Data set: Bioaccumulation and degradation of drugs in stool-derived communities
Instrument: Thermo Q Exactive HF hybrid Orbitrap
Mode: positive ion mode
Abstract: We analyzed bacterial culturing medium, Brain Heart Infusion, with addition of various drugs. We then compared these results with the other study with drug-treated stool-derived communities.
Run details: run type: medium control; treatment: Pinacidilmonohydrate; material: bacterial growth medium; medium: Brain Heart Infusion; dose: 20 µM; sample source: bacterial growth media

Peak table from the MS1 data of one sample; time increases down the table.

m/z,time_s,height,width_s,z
291.1343,48,7.2e5,8,-
425.9727,48,7.0e5,6,-
396.2130,48,5.7e5,4,-
252.1343,48,4.8e5,7,-
171.1129,48,4.7e5,8,-
287.1601,48,4.6e5,8,-
236.0530,48,4.5e5,5,-
455.2866,48,4.5e5,8,-
178.0863,48,4.4e5,6,-
478.1433,48,3.6e5,3,-
270.0174,48,3.5e5,4,-
148.0605,48,3.5e5,10,-
123.0967,48,3.4e5,5,-
110.0652,49,2.6e6,4,-
423.1027,49,1.1e6,4,1
211.1265,49,1.0e6,6,-
279.1333,49,7.0e5,8,-
194.1038,49,6.9e5,4,-
327.1554,49,6.5e5,8,-
143.9592,49,4.5e5,11,-
268.1293,49,4.5e5,4,-
327.1339,49,4.0e5,4,-
245.1497,49,1.7e6,7,1
271.1653,49,1.5e6,6,1
187.1078,49,6.7e5,5,-
267.1325,49,5.0e5,5,-
214.1072,49,4.4e5,7,-
152.1435,49,4.0e5,5,-
200.0855,49,3.2e5,5,-
344.2182,50,2.9e6,9,-
266.1653,50,1.4e6,7,1
277.1396,50,1.3e6,7,-
328.1769,50,9.0e5,3,-
95.0608,50,6.4e5,11,-
464.1281,50,5.3e5,3,-
387.0890,50,4.8e5,2,-
249.0058,50,3.7e5,3,-
376.2082,50,3.7e5,7,-
536.1058,50,3.4e5,3,-
129.0660,50,9.1e5,5,-
113.0348,50,8.9e5,4,-
89.5071,50,5.9e5,14,-
192.0768,50,5.3e5,7,-
366.2003,50,4.7e5,5,-
132.0657,50,3.6e5,4,-
299.0326,50,1.6e6,5,-
183.9891,50,1.3e6,17,-
222.1602,50,1.1e6,3,-
480.1550,50,9.3e5,3,-
143.0816,50,6.9e5,6,-
197.1109,51,2.8e6,6,-
115.0869,51,1.8e6,6,-
172.0969,51,1.6e6,8,-
340.0592,51,9.2e5,6,-
255.1705,51,6.4e5,6,-
130.1592,51,6.1e5,9,-
294.0536,51,5.3e5,5,-
285.1447,51,4.7e5,7,-
252.0843,51,4.6e5,4,-
179.0791,51,4.3e5,3,-
192.0690,51,1.5e6,4,-
152.1305,51,3.8e5,6,-
466.1409,52,1.2e6,5,1
398.0219,52,1.2e6,6,-
509.1812,52,1.1e6,4,1
141.1023,52,7.3e5,7,-
239.1027,52,3.9e5,9,-
285.0169,52,1.6e6,5,-
477.2437,52,1.3e6,4,1
152.0707,52,1.2e6,11,-
326.0434,52,1.1e6,5,-
266.0903,52,1.0e6,5,-
74.5233,52,9.3e5,6,-
139.0867,52,6.0e5,5,-
345.2218,52,4.8e5,9,-
305.1134,52,4.7e5,9,-
237.1347,52,3.8e5,7,-
288.1919,52,3.8e5,9,-
106.0502,52,3.6e5,26,-
136.0619,52,4.3e6,7,1
99.0557,52,3.1e6,5,-
170.0813,52,2.0e6,7,-
323.0802,52,1.9e6,7,1
268.1658,52,1.7e6,5,-
252.1497,52,1.6e6,6,1
238.1339,52,1.6e6,8,-
116.1436,52,1.5e6,16,-
177.1387,52,9.9e5,8,-
209.1286,52,9.5e5,5,-
280.0376,52,7.3e5,3,-
74.5247,52,6.4e5,6,-
284.1007,52,6.0e5,7,-
144.0809,52,4.5e5,13,-
467.2869,52,4.1e5,7,-
171.0766,52,3.6e5,5,-
141.0659,52,3.5e5,11,-
270.1814,52,3.4e5,10,-
328.0593,53,1.3e6,7,-
245.0960,53,1.3e6,2,-
455.2617,53,1.2e6,3,1
